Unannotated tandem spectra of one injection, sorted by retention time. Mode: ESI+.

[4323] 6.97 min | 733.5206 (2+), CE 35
184.0736 | 100
133.0860 | 33
173.4556 | 25
577.5198 | 24
173.4653 | 22
147.3595 | 20
177.1125 | 12
717.5265 | 10
134.0892 | 10
647.5149 | 9
147.3484 | 9
147.3399 | 8
739.7097 | 7
949.8938 | 7

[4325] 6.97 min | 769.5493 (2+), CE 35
133.0861 | 100
177.1125 | 54
173.4598 | 43
221.1389 | 29
769.5516 | 23
199.1257 | 15
580.5410 | 11
283.1756 | 11
353.2183 | 11
341.3429 | 11
1301.9381 | 9
385.3681 | 9
1136.6964 | 9
1257.9097 | 8

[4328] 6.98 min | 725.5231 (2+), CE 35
173.4639 | 100
727.5974 | 58
173.4545 | 38
133.0862 | 33
428.3649 | 24
264.2688 | 19
265.2718 | 17
727.5293 | 16
1153.2051 | 15
295.0106 | 14
1329.0442 | 14
211.6416 | 13
764.5003 | 12
266.5776 | 12

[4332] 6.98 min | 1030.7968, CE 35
839.1931 | 100
990.8705 | 90
939.6926 | 88
704.4454 | 82
438.0049 | 77
342.6784 | 76
392.3183 | 75
534.7433 | 75
195.9882 | 73
203.1364 | 69
241.9084 | 63
141.8861 | 61
119.0023 | 54

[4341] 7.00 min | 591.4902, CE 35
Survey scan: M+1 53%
429.3742 | 100
165.0912 | 34
163.1120 | 8
205.1225 | 5
177.0915 | 5
149.0964 | 4
191.1073 | 3
85.1013 | 3
219.1384 | 3
241.2644 | 2
233.1537 | 2
546.4322 | 2

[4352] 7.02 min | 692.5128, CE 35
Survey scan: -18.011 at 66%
152.0571 | 100
692.5159 | 73
537.4912 | 11
184.0742 | 8
650.5974 | 5
551.4984 | 5
616.9933 | 4
135.0305 | 4
89.0598 | 4
170.9317 | 4
664.0281 | 3
95.0855 | 3
173.8837 | 3
523.4854 | 3

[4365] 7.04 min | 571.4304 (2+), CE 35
133.0861 | 100
173.4598 | 90
177.1127 | 46
555.4377 | 43
147.3564 | 38
372.2328 | 23
221.1390 | 23
373.2347 | 22
134.0894 | 19
147.3670 | 18
573.3676 | 17
147.3470 | 17
371.2286 | 16
573.4332 | 15

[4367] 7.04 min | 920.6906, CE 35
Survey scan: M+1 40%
133.0860 | 100
533.0705 | 36
638.0239 | 34
234.1306 | 33
177.1124 | 33
171.8029 | 31
195.2234 | 29
139.9677 | 27
119.0539 | 25
119.0592 | 25
101.8747 | 19
98.8713 | 18
94.0432 | 17

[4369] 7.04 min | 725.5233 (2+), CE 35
133.0861 | 100
173.4585 | 59
177.1124 | 45
221.1389 | 26
725.5222 | 20
341.3424 | 16
199.1257 | 13
229.6519 | 11
397.2447 | 9
1168.8558 | 9
265.1649 | 9
1169.8568 | 8
1036.7743 | 8
175.0968 | 8

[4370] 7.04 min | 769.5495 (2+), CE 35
133.0861 | 100
177.1126 | 50
173.4586 | 44
221.1391 | 19
385.3689 | 14
341.3428 | 13
769.5479 | 11
761.5394 | 10
1213.8790 | 9
199.1255 | 8
872.5383 | 8
265.1646 | 8
1048.6481 | 7
1530.8856 | 7

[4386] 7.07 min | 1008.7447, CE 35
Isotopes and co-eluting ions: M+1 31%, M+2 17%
769.7484 | 100
384.3662 | 97
313.8604 | 95
581.7632 | 95
486.1772 | 94
133.0861 | 94
661.4995 | 89
119.0183 | 59
101.9548 | 58

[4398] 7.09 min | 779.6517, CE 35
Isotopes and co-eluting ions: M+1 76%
577.5316 | 100
619.5422 | 35
306.3164 | 35
737.6423 | 29
595.5427 | 25
366.3386 | 22
369.3495 | 18
637.5541 | 16
779.6602 | 14
278.2844 | 10
601.5313 | 9
411.3582 | 8
338.3063 | 7
365.3545 | 6

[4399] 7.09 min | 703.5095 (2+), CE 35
564.5079 | 100
173.4566 | 6
563.5043 | 6
705.5351 | 5
133.0859 | 4
184.0735 | 4
173.4660 | 3

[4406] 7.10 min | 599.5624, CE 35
133.0863 | 100
111.1169 | 83
89.0599 | 77
97.1016 | 64
83.0855 | 53
85.1013 | 45
302.0967 | 31
134.9860 | 28
175.0718 | 28
386.2079 | 28
186.1855 | 27

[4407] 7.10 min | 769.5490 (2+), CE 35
133.0861 | 100
177.1125 | 59
173.4595 | 58
221.1388 | 31
147.3584 | 25
769.5481 | 22
199.1255 | 21
341.3430 | 18
184.0737 | 16
131.0705 | 12
761.5364 | 12
175.0965 | 12
1004.6176 | 12
147.3678 | 12

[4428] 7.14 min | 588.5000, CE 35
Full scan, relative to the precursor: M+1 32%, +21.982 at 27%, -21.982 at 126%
588.5035 | 100
570.4892 | 5
95.0856 | 2
89.0595 | 2
552.4783 | 2
153.1742 | 2
173.1328 | 2
121.1011 | 2
81.0699 | 2
323.9708 | 2
152.0642 | 2
550.7563 | 2
149.1460 | 2
271.9769 | 2

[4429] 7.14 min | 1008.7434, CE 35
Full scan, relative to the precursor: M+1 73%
133.0859 | 100
566.5605 | 83
573.2362 | 76
720.1400 | 74
299.2659 | 72
147.9979 | 64
157.8045 | 63
119.0852 | 60
149.9850 | 59
133.8618 | 52
104.1443 | 43

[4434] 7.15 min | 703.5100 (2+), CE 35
563.5045 | 100
133.0860 | 7
173.4632 | 7
177.1123 | 4

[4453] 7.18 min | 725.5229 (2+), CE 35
173.4589 | 100
133.0861 | 52
177.1127 | 22
221.1390 | 20
725.5180 | 16
265.1653 | 13
237.0923 | 10
1239.4443 | 9
993.7662 | 9
867.9910 | 9
874.1288 | 8
545.5162 | 8
1169.8597 | 8
232.5362 | 8

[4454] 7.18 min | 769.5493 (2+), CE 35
133.0862 | 100
173.4651 | 53
173.4555 | 46
177.1125 | 46
221.1390 | 33
769.5475 | 23
243.1524 | 18
199.1258 | 17
265.1652 | 12
184.0738 | 12
1345.9468 | 12
309.1925 | 11
239.1489 | 10
542.0379 | 10

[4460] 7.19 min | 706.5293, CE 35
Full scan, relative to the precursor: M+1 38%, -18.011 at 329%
706.5344 | 100
282.2820 | 96
166.0740 | 91
184.0751 | 27
565.5158 | 24
180.0894 | 5
89.0603 | 5
661.5220 | 4
149.0466 | 4
563.5086 | 4
124.8859 | 4
81.0704 | 4
666.4865 | 4
253.8131 | 3

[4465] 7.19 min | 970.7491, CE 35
684.7706 | 100
962.4102 | 94
794.1072 | 86
828.4344 | 78
383.3198 | 74
339.7552 | 73
278.9871 | 71
238.1134 | 68
131.0388 | 58
119.0468 | 55
128.0711 | 54
123.0218 | 53

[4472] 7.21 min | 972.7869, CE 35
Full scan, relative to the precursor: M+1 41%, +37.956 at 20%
972.7889 | 100
143.0705 | 2
108.0900 | 2
115.0754 | 2
638.6295 | 2
108.0863 | 2
432.7006 | 2
642.4610 | 2
630.0932 | 2
857.2618 | 2
588.7813 | 1
462.2328 | 1
274.8909 | 1
326.8034 | 1

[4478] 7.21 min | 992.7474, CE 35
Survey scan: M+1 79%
133.0862 | 100
177.1124 | 67
976.7291 | 56
981.2988 | 53
630.7590 | 50
331.8018 | 48
701.7945 | 46
309.7503 | 45
897.8052 | 44
424.2401 | 43
128.0869 | 40
381.4168 | 39
175.9233 | 36
184.7955 | 36

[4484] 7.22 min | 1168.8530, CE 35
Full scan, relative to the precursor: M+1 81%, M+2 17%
1130.0679 | 100
668.2031 | 91
258.0077 | 90
231.0081 | 81
1137.1006 | 78
737.5903 | 76
336.1464 | 75
133.0862 | 72
252.0847 | 71
236.0681 | 71
113.1119 | 56

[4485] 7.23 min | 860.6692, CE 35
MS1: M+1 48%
184.0737 | 100
133.0861 | 55
844.6426 | 46
766.8420 | 20
333.9000 | 19
312.3211 | 17
273.8382 | 17
242.9960 | 17
288.7148 | 16
139.0112 | 15

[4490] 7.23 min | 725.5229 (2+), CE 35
133.0859 | 100
173.4602 | 94
236.1497 | 63
177.1124 | 49
472.3649 | 39
473.3680 | 37
221.1389 | 25
489.3979 | 19
341.3420 | 19
237.1531 | 16
309.1923 | 15
385.3693 | 15
488.3951 | 13
1080.7980 | 13

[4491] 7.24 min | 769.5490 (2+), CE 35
133.0859 | 100
177.1125 | 64
173.4649 | 35
173.4557 | 28
147.3642 | 27
147.3541 | 25
199.1256 | 19
221.1392 | 16
341.3429 | 14
147.3732 | 13
769.5507 | 13
847.1337 | 13
1420.2225 | 12
1168.8479 | 12

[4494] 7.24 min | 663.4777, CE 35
136.0620 | 100
137.0654 | 17
495.2678 | 16
551.3298 | 9
607.3931 | 8
439.2049 | 8
383.1426 | 6
237.0915 | 6
327.0789 | 5
137.0591 | 4

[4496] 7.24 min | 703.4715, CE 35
89.0604 | 100
133.0871 | 70
177.1139 | 30
703.4760 | 28
87.0448 | 18
117.0920 | 14
85.1019 | 14
221.1406 | 13
686.5181 | 7
504.3127 | 7
131.0716 | 6
102.0682 | 6
271.2669 | 5
654.1873 | 5

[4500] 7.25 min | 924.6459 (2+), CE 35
173.4628 | 100
173.4532 | 20
924.6429 | 19
844.7684 | 10
733.7660 | 9
879.0637 | 9
940.7278 | 8
245.2065 | 8
238.9529 | 8
357.3137 | 7
301.8960 | 7
325.9229 | 7
264.3176 | 6
198.5741 | 6

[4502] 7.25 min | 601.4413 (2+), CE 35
133.0861 | 100
173.4626 | 55
177.1126 | 40
221.1389 | 18
417.2602 | 16
134.0898 | 13
585.4468 | 12
283.1763 | 12
309.1911 | 10
199.1259 | 10
416.2599 | 10
175.0971 | 9
593.4260 | 8
1059.6360 | 7

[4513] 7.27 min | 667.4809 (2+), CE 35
173.4604 | 100
133.0860 | 39
177.1125 | 16
651.5311 | 13
659.9739 | 13
284.1783 | 11
835.2838 | 11
669.4275 | 11
1193.9034 | 10
806.1421 | 10
311.2961 | 9
134.0897 | 8
454.9044 | 8
307.3321 | 8

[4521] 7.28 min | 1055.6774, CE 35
596.4533 | 100
209.1902 | 84
304.2280 | 73
796.6307 | 58
352.2507 | 55
504.4059 | 30
427.1301 | 30
747.4720 | 27
603.1354 | 26
390.0701 | 25
490.0078 | 24
204.1009 | 23
368.3698 | 22
180.8979 | 20

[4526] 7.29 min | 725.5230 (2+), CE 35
173.4601 | 100
236.1498 | 64
133.0860 | 58
473.3680 | 39
237.1531 | 38
474.3713 | 35
177.1125 | 29
490.4025 | 22
238.1546 | 16
727.6231 | 14
178.1157 | 11
429.3748 | 11
917.5710 | 11
727.0251 | 11

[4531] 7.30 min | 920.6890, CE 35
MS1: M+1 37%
641.1644 | 100
133.0861 | 98
330.3951 | 85
218.1879 | 73
213.8598 | 71
131.1627 | 61
141.9839 | 59
131.9567 | 56

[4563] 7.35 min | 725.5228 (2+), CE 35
133.0861 | 100
177.1124 | 48
173.4581 | 45
221.1389 | 29
725.5270 | 21
236.1495 | 20
147.3614 | 18
341.3422 | 17
147.3503 | 16
717.5106 | 14
147.3710 | 13
385.3709 | 11
1168.8530 | 11
147.3406 | 10

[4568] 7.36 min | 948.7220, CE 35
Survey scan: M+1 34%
133.0859 | 100
932.7011 | 63
344.0948 | 51
209.8858 | 50
214.0820 | 48
169.9837 | 39
146.1792 | 37
159.9322 | 36
119.0872 | 32
118.8525 | 28

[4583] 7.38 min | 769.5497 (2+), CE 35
133.0861 | 100
173.4638 | 94
177.1125 | 45
173.4542 | 34
221.1387 | 30
341.3426 | 19
761.0369 | 18
283.1747 | 14
199.1255 | 12
1125.8344 | 10
699.4210 | 9
1213.8715 | 9
1425.6588 | 9
175.0971 | 9

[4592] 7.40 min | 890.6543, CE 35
548.5426 | 100
236.2376 | 72
264.2693 | 71
872.6451 | 34
530.5312 | 27
836.1332 | 23
835.2290 | 20
137.9950 | 15
141.8695 | 14
95.9891 | 10

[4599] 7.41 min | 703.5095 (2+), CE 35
564.5071 | 100
563.5035 | 7
173.4578 | 4
705.5150 | 4
133.0860 | 2
147.3590 | 2
546.5266 | 2

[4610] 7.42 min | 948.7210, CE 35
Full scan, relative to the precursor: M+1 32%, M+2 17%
133.0861 | 100
177.1125 | 55
763.7221 | 49
277.9463 | 46
700.7592 | 43
930.6985 | 42
748.0526 | 42
504.7301 | 40
341.3405 | 39
306.9171 | 38
180.0049 | 37
223.1768 | 37
236.0423 | 36
119.9219 | 28

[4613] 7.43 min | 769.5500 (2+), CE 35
133.0861 | 100
173.4598 | 70
177.1125 | 45
769.5479 | 31
221.1389 | 26
341.3427 | 19
283.1756 | 15
1300.9299 | 13
761.5393 | 13
385.3692 | 13
1048.6436 | 10
1213.8855 | 10
1168.8462 | 9
761.0348 | 9

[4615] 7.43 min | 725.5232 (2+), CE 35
133.0861 | 100
173.4647 | 90
173.4551 | 72
177.1127 | 54
164.0084 | 42
585.4874 | 38
727.5125 | 38
563.5053 | 36
683.4643 | 27
727.0238 | 25
1006.6239 | 19
221.1383 | 19
718.0170 | 17
945.5767 | 17

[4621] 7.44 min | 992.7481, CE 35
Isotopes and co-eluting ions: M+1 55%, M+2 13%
133.0861 | 100
976.7230 | 84
177.1124 | 55
927.0919 | 48
435.1441 | 41
424.9161 | 41
235.2790 | 38
375.9970 | 37
138.1724 | 29

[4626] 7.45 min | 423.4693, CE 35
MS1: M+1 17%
423.4690 | 100
378.3312 | 1
133.0861 | 1
278.0986 | 1
291.0661 | 1
224.9983 | 1
85.0053 | 1
286.9879 | 1

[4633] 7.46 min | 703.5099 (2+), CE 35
563.5044 | 100
133.0860 | 7
177.1124 | 3
294.2800 | 2
221.1387 | 2

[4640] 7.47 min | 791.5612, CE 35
164.0935 | 100
605.5540 | 13
184.0737 | 8
214.0753 | 3
581.1971 | 3
429.3747 | 2
445.7052 | 2
491.7170 | 2
351.2038 | 2
416.2856 | 2

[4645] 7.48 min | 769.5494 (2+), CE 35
173.4606 | 100
133.0861 | 84
177.1124 | 50
221.1388 | 28
769.5488 | 21
761.5396 | 12
243.1514 | 9
265.1657 | 9
1137.7086 | 9
175.0967 | 9
1124.8232 | 9
341.3416 | 9
353.2184 | 8
1301.9296 | 8

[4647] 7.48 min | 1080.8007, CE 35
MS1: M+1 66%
133.0859 | 100
1064.7767 | 63
1003.8959 | 63
439.1208 | 53
287.1142 | 52
214.8746 | 52
238.1370 | 45
243.9245 | 43
192.8453 | 39
118.1107 | 35

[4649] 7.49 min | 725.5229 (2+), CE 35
133.0861 | 100
173.4566 | 77
177.1126 | 50
173.4662 | 36
221.1390 | 26
341.3427 | 17
717.0098 | 15
199.1257 | 13
283.1768 | 13
1124.8250 | 12
717.5091 | 12
725.5328 | 12
1257.9149 | 11
1004.6230 | 11

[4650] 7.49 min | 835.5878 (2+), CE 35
173.4574 | 100
184.0737 | 48
177.1125 | 42
173.4672 | 27
827.5735 | 23
819.5925 | 15
341.3427 | 12
1435.0239 | 11
221.1387 | 11
309.1921 | 11
955.0474 | 10
673.6447 | 10
311.4065 | 9
567.8298 | 9

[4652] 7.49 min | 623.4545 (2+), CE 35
173.4562 | 100
133.0861 | 96
173.4656 | 66
177.1124 | 46
221.1379 | 25
494.8030 | 22
357.5323 | 18
265.1669 | 18
299.7858 | 17
163.6101 | 17
233.3685 | 17
921.1389 | 17
672.9907 | 16
509.1297 | 16

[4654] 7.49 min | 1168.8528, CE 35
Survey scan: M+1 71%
443.2113 | 100
984.5032 | 98
472.3287 | 97
669.5012 | 97
559.6257 | 92
261.1768 | 90
797.4961 | 89
793.3553 | 88
262.1169 | 85
233.7888 | 83
254.1646 | 83
133.0856 | 67

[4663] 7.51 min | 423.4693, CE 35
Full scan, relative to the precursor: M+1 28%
423.4689 | 100
195.1229 | 1
89.0595 | 1
142.9248 | 1
94.8661 | 1
192.1198 | 1

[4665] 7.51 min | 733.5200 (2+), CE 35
173.4628 | 100
184.0737 | 61
133.0860 | 45
173.4534 | 19
177.1126 | 17
537.4879 | 13
313.2727 | 11
186.0772 | 11
717.5394 | 11
811.4618 | 11
299.2575 | 10
794.5165 | 10
549.3346 | 10
552.1284 | 10

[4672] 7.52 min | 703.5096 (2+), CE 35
564.5082 | 100
705.4883 | 73
705.6123 | 27
133.0861 | 20
173.4640 | 18
147.3620 | 13
147.3513 | 10
173.4546 | 9
177.1123 | 7
147.3711 | 5
147.3811 | 5
1122.4799 | 5
147.3430 | 4
888.6708 | 4

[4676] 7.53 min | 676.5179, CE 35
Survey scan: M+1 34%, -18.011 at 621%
136.0620 | 100
676.5175 | 49
324.3268 | 2
611.4262 | 2

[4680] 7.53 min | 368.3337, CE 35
130.0653 | 100
368.3330 | 41
98.0632 | 4

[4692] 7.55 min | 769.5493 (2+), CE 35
133.0860 | 100
173.4648 | 96
173.4552 | 78
177.1125 | 58
1448.5148 | 17
861.6193 | 16
240.5850 | 14
383.7124 | 14
221.1391 | 14
400.3209 | 13
341.3438 | 13
378.4239 | 13
171.6953 | 12
163.7233 | 11

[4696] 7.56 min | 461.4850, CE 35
461.4846 | 100
89.0597 | 2
133.0858 | 1
71.0856 | 1
107.0703 | 1

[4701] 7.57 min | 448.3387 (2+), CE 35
173.4618 | 100
133.0862 | 29
177.1122 | 20
735.8846 | 17
847.1158 | 17
809.5390 | 17
199.1257 | 16
253.1342 | 16
236.0694 | 16
432.0630 | 15
482.4957 | 15
323.2456 | 15
314.2685 | 15
340.2123 | 14

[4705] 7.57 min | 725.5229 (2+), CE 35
133.0860 | 100
173.4570 | 76
177.1125 | 44
221.1387 | 36
173.4668 | 25
725.5188 | 18
385.3704 | 12
571.9383 | 11
717.5139 | 11
916.5710 | 11
199.1255 | 11
243.1521 | 10
131.0703 | 10
161.1174 | 9

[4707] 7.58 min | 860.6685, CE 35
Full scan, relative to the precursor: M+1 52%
133.0860 | 100
177.1126 | 63
844.6446 | 43
379.0063 | 38
275.9914 | 37
524.9429 | 36
212.0454 | 31
174.0137 | 30
166.8041 | 28
132.9191 | 28
136.0713 | 24
108.9235 | 22
125.0757 | 22
103.9645 | 21

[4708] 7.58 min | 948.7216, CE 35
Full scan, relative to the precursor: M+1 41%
133.0861 | 100
932.6952 | 46
680.4184 | 35
944.2391 | 33
541.3307 | 33
545.7019 | 32
763.5043 | 32
835.5881 | 31
502.0139 | 30
831.6227 | 30
651.7435 | 29
364.2998 | 28
284.2503 | 28
135.9094 | 23

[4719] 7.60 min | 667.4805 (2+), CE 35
173.4590 | 100
133.0861 | 36
669.4211 | 19
283.2642 | 17
177.1128 | 12
376.8251 | 12
480.2666 | 11
953.6263 | 10
379.7305 | 10
783.0792 | 10
474.2275 | 10
553.1298 | 9
199.6285 | 9
544.9729 | 9

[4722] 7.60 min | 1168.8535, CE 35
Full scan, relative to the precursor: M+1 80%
133.0861 | 100
794.5544 | 52
717.3456 | 43
822.0480 | 41
981.5587 | 40
507.7736 | 39
1013.4036 | 38
1059.0807 | 38
481.9330 | 38
1087.2780 | 36
208.2064 | 35
155.9474 | 30

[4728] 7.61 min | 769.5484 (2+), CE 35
133.0861 | 100
173.4609 | 77
177.1124 | 41
769.5452 | 15
1306.2054 | 14
341.3414 | 13
283.1756 | 13
1048.6404 | 12
1004.6140 | 12
742.5496 | 11
312.6398 | 11
828.5147 | 10
221.1385 | 10
838.6174 | 10

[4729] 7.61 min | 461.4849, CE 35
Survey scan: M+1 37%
461.4845 | 100
89.0597 | 2
133.0860 | 1
69.0712 | 1
71.0856 | 1
245.7974 | 1

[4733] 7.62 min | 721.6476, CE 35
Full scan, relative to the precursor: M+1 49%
721.6531 | 100
380.3206 | 29
116.0716 | 8
439.3947 | 4
352.2888 | 2
83.0862 | 2
265.2553 | 1
97.1019 | 1
334.3140 | 1
336.3300 | 1
121.1022 | 1
380.2913 | 1
282.2821 | 1
95.0863 | 1

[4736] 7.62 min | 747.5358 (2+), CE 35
184.0737 | 100
173.4595 | 59
133.0861 | 37
177.1125 | 18
731.5420 | 13
178.1159 | 10
749.6021 | 8
749.5315 | 8
134.0896 | 7
749.0433 | 7
221.1391 | 6
786.6603 | 6
579.5277 | 6
1241.8859 | 6

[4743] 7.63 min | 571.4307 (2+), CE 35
133.0860 | 100
173.4609 | 91
555.4398 | 52
177.1126 | 35
147.3631 | 34
372.2329 | 25
165.0910 | 25
373.2360 | 24
573.3647 | 24
147.3537 | 20
134.0893 | 18
554.5436 | 18
178.1157 | 16
523.6885 | 15

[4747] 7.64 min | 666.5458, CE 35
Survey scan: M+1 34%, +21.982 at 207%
666.5455 | 100
89.0598 | 25
115.0865 | 15
133.0859 | 12
593.4929 | 10
231.8199 | 10
172.0374 | 9
269.2844 | 9
233.9366 | 8
87.0443 | 8
475.2232 | 8
385.2720 | 7
186.2323 | 7
246.7627 | 7

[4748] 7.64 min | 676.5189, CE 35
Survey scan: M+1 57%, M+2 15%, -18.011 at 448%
150.0779 | 100
676.5179 | 66
136.0621 | 3

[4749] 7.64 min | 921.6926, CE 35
921.6986 | 100
842.4143 | 35
581.7221 | 34
133.0861 | 33
904.6642 | 31
213.0057 | 29
920.0720 | 28
161.1181 | 28
496.0479 | 27
431.4025 | 26
283.3255 | 25
185.9511 | 24
225.9129 | 24
162.1480 | 22

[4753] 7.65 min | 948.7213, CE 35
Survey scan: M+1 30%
133.0861 | 100
932.6962 | 61
842.8530 | 44
661.8356 | 38
215.1969 | 37
543.8267 | 36
208.8096 | 35
288.1918 | 31
170.0652 | 31
289.9933 | 30
173.8754 | 28
177.9865 | 27
122.9662 | 27
157.8643 | 25

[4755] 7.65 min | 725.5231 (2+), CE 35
173.4621 | 100
133.0861 | 92
177.1126 | 50
147.3538 | 42
147.3650 | 39
727.0283 | 36
221.1395 | 30
165.0914 | 23
147.3743 | 20
282.4500 | 17
147.3449 | 17
264.8951 | 16
536.2552 | 16
134.0895 | 16

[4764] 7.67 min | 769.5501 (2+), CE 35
173.4612 | 100
133.0861 | 77
177.1125 | 42
221.1391 | 24
761.5348 | 17
341.3427 | 13
1432.7999 | 10
872.5492 | 9
761.0387 | 9
1332.6954 | 9
1314.6504 | 9
385.3693 | 9
309.1918 | 8
155.0992 | 8

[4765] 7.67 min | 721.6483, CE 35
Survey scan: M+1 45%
721.6533 | 100
380.3206 | 36
116.0716 | 8
439.3947 | 5
95.0863 | 2
580.5355 | 2
184.0747 | 1
97.1018 | 1
265.2543 | 1
121.1020 | 1
380.2770 | 1
83.0861 | 1
352.2883 | 1
336.3281 | 1

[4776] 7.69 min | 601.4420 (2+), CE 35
173.4620 | 100
133.0861 | 46
177.1131 | 12
669.7565 | 11
868.1594 | 11
271.6866 | 11
1121.8782 | 11
185.0364 | 10
194.7498 | 10
187.9116 | 10
493.3611 | 9
200.8478 | 9
188.6650 | 8
148.3141 | 8

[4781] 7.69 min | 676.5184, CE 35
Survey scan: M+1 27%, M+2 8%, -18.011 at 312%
150.0778 | 100
676.5165 | 65
136.0622 | 2

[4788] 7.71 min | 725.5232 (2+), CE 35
133.0861 | 100
173.4564 | 84
177.1125 | 53
173.4658 | 46
341.3425 | 22
221.1390 | 21
199.1259 | 18
718.0168 | 14
1081.8110 | 13
134.0895 | 12
342.3460 | 12
161.1179 | 11
353.2189 | 11
317.5146 | 10

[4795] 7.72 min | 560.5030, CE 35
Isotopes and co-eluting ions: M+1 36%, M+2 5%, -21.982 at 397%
560.5025 | 100
560.5839 | 1
560.3998 | 1
560.5992 | 1

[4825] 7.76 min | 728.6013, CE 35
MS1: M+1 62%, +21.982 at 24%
264.2711 | 100
548.5459 | 27
710.6010 | 26
89.0604 | 13
236.2396 | 11
530.5353 | 10
252.2710 | 9
282.2820 | 8
133.0871 | 8
711.5690 | 6
728.5969 | 5
95.0860 | 3
177.1136 | 3
341.3448 | 3

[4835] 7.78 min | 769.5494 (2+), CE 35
133.0861 | 100
173.4646 | 80
177.1125 | 74
173.4549 | 55
221.1388 | 42
769.5463 | 27
341.3461 | 23
1256.8893 | 19
1489.2329 | 18
992.8790 | 15
1048.6705 | 15
761.5394 | 14
385.3695 | 14
199.1267 | 13

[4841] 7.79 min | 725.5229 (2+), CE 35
133.0861 | 100
173.4568 | 89
177.1124 | 36
173.4661 | 34
221.1389 | 20
961.5936 | 14
134.0893 | 13
178.1161 | 13
1082.8057 | 13
131.0703 | 12
1237.6058 | 12
1037.8704 | 12
199.6270 | 12
416.1330 | 12

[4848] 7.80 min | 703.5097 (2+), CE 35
133.0861 | 100
173.4576 | 68
177.1125 | 59
687.5179 | 24
134.0895 | 21
221.1384 | 21
131.0702 | 13
173.4667 | 13
379.0814 | 10
705.5037 | 10
978.8411 | 10
935.3817 | 10
199.1257 | 9
957.7996 | 9

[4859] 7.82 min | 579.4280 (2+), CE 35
133.0861 | 100
173.4650 | 82
173.4552 | 70
177.1125 | 42
221.1388 | 33
740.4664 | 23
155.0995 | 21
313.3108 | 21
604.8721 | 19
450.2758 | 18
265.1653 | 17
796.0452 | 17
353.2191 | 17
784.4911 | 16

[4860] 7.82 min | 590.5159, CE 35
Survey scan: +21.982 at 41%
590.5129 | 100
195.1232 | 32
133.0863 | 24
119.1287 | 21
130.0322 | 20
471.9024 | 20
368.2741 | 20
379.1917 | 20
107.8555 | 20
479.1616 | 20
423.0698 | 19
458.9895 | 18

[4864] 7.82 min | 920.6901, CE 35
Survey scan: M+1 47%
133.0860 | 100
177.1129 | 77
454.8120 | 69
481.5320 | 68
245.0434 | 67
379.1946 | 66
212.8583 | 65
390.9026 | 65
178.8544 | 63
493.6017 | 62
666.5223 | 62
144.8231 | 57
144.9048 | 51
138.8826 | 50

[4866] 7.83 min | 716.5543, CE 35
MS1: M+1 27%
577.5251 | 100
184.0751 | 37
89.0604 | 16
603.5404 | 13
133.0871 | 12
95.0863 | 10
299.2595 | 9
83.0862 | 6
97.1019 | 5
447.7392 | 5
85.1021 | 4
87.0450 | 4
135.1174 | 4
129.1595 | 4

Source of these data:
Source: Homo sapiens
MS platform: Obitrap ID-X Tribrid
Material: tibial bone
Time: 219 days post-mortem
Method: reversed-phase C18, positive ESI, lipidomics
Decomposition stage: Skeletonised
Clinical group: deceased body donor
Study: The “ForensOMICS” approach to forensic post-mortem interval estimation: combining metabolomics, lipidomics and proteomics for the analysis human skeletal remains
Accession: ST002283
